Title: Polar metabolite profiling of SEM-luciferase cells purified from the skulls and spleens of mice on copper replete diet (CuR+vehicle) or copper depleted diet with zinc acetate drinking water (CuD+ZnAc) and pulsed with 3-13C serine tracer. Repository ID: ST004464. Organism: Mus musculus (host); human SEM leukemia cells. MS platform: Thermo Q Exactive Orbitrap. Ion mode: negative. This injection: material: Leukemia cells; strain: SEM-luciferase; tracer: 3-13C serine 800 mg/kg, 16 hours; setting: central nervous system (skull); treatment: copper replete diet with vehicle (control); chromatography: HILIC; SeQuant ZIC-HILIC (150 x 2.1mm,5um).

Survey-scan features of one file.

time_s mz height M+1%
691 617.156 2.0e5 -
691 148.965 2.0e5 -
692 205.000 7.4e5 -
692 826.079 3.8e5 -
692 425.096 1.9e5 -
692 410.962 1.5e5 -
692 127.052 1.5e5 -
693 709.118 9.3e5 33
693 246.063 3.0e5 -
693 174.938 2.1e5 -
693 203.057 1.8e5 -
694 134.048 4.4e6 -
694 264.943 3.6e6 -
694 138.971 3.4e6 -
694 118.942 1.6e6 -
694 176.927 6.3e5 -
694 306.999 3.2e5 -
694 282.954 3.1e5 -
694 97.960 2.5e5 -
694 362.994 2.1e5 -
694 521.061 2.0e5 -
694 112.004 1.5e5 -
694 185.083 1.4e5 -
696 78.959 3.9e6 -
696 98.967 7.9e5 -
696 216.910 5.3e5 -
696 417.024 5.1e5 -
696 762.100 4.4e5 -
696 176.918 2.4e5 -
696 302.967 2.3e5 -
696 196.932 2.1e5 -
696 164.036 2.0e5 -
696 123.902 1.9e5 -
696 252.961 1.6e5 -
697 492.934 2.7e6 16
697 496.990 2.1e6 13
697 186.005 1.6e6 -
697 304.983 4.0e5 -
697 383.999 3.9e5 -
697 825.913 3.2e5 -
697 520.918 3.0e5 -
697 231.052 2.5e5 -
697 294.180 2.5e5 -
697 506.930 2.1e5 -
697 229.036 1.9e5 -
697 163.077 1.6e5 -
697 143.072 1.5e5 -
698 504.947 2.9e6 -
698 98.956 1.7e6 -
698 261.074 1.3e6 -
698 251.962 1.2e6 25
698 323.030 1.0e6 -
698 196.924 9.8e5 -
698 602.914 8.9e5 -
698 240.978 7.5e5 -
698 142.015 7.4e5 -
698 580.932 7.0e5 -
698 966.936 3.8e5 -
698 472.979 3.3e5 -
698 493.949 3.1e5 -
698 505.933 2.6e5 -
698 319.990 2.4e5 -
698 128.007 2.3e5 -
698 101.036 2.1e5 -
698 304.080 1.9e5 -
698 120.743 1.7e5 -
698 542.929 1.4e5 -
699 380.545 1.1e6 -
699 247.058 7.1e5 -
699 272.993 6.4e5 -
699 313.983 6.0e5 -
699 431.015 5.0e5 -
699 229.047 3.6e5 -
699 195.927 2.5e5 -
699 158.010 1.6e5 -
700 125.025 3.6e6 6
700 365.038 8.2e5 -
700 275.019 4.8e5 -
700 461.905 2.8e5 -
700 359.991 2.7e5 -
700 134.916 2.2e5 -
700 392.905 2.2e5 -
700 158.922 1.9e5 -
700 176.936 1.8e5 -
700 189.041 1.6e5 -
701 124.017 4.6e6 7
701 110.991 4.4e6 -
701 333.048 3.5e6 -
701 539.985 1.0e6 -
701 308.979 9.9e5 -
701 158.926 6.6e5 -
701 141.020 5.6e5 -
701 504.930 5.1e5 -
701 925.990 4.0e5 -
701 505.949 3.4e5 -
701 233.031 2.7e5 -
701 135.971 1.6e5 -
703 362.052 1.8e6 17
703 463.005 5.6e5 -
703 107.000 3.5e5 -
